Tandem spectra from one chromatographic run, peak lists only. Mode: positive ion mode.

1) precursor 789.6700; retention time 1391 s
(184.0002,100), (184.9993,21), (186.0860,6), (770.5906,11), (771.6096,14)

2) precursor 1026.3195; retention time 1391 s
(237.0658,12), (238.0895,4), (756.1758,6), (976.3725,3), (977.5666,23), (978.2543,100)

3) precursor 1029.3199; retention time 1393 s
(163.0601,3), (207.0674,4), (223.0645,5), (237.0794,100), (238.0801,37), (239.0760,26), (240.0758,4), (311.0988,5)

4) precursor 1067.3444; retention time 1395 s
(900.5610,4), (956.3628,29), (1000.7229,6), (1011.6128,41), (1012.6771,100), (1050.8936,4)

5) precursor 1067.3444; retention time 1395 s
(599.5461,4), (774.5068,4), (899.4385,5), (955.4850,26), (1011.5295,100), (1016.6751,3), (1058.3522,7)

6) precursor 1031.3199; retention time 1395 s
(108.1434,4), (144.0695,4), (219.1261,4), (223.0645,5), (237.0795,100), (238.0799,55), (239.0758,59), (240.0762,12), (259.0836,4), (275.8700,4), (284.8737,4), (313.0966,4), (436.3957,5), (631.0461,5), (683.9927,4), (693.6251,4), (714.7520,4), (761.5903,4)

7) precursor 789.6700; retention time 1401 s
(184.0481,100), (185.0466,22), (186.0533,6), (770.7853,3), (771.6700,19)

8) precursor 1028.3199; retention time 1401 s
(163.0616,4), (221.0835,4), (223.0631,7), (237.0795,100), (238.0796,26), (239.0750,13), (311.0990,5), (658.7236,3)

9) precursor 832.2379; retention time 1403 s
(147.0657,9), (149.0450,32), (207.0325,6), (221.0846,49), (225.0432,17), (239.0952,15), (266.9991,11), (281.0515,48), (285.0099,20), (299.0620,35), (326.9659,6), (341.0180,27), (344.9770,8), (355.0703,100), (359.0288,19), (400.9847,13), (415.0373,25), (429.0889,7)

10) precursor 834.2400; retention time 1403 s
(149.0449,59), (221.0844,69), (225.0429,27), (239.0952,24), (281.0513,60), (282.0514,22), (283.0484,21), (285.0098,29), (299.0617,44), (301.0589,17), (341.0170,27), (343.0155,18), (355.0700,100), (356.0707,51), (357.0676,69), (359.0291,18), (415.0364,20), (417.0347,22)

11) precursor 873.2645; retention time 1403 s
(194.8591,5), (309.3419,9), (631.6415,9), (667.5587,3), (689.6211,10), (690.7850,5), (711.4461,3), (722.3103,5), (751.4928,4), (813.4997,100), (814.5552,58), (826.8057,6), (830.3029,8), (835.7468,9), (836.6252,4), (842.1066,7), (854.5934,30), (855.6906,27)

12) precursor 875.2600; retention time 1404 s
(310.3382,5), (515.3061,3), (590.5427,4), (637.4375,6), (691.3491,6), (692.4865,100), (733.6867,4), (798.6295,3), (815.6194,62), (816.5699,32), (817.8831,4), (835.5451,11), (836.6885,8), (837.6773,6), (844.5073,15), (858.6518,4)

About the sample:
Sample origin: Homo sapiens
Acquired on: LTQ Velos ETD
Material: blood plasma
Clinical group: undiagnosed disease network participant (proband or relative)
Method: LC-MS/MS lipidomics, positive mode
Title: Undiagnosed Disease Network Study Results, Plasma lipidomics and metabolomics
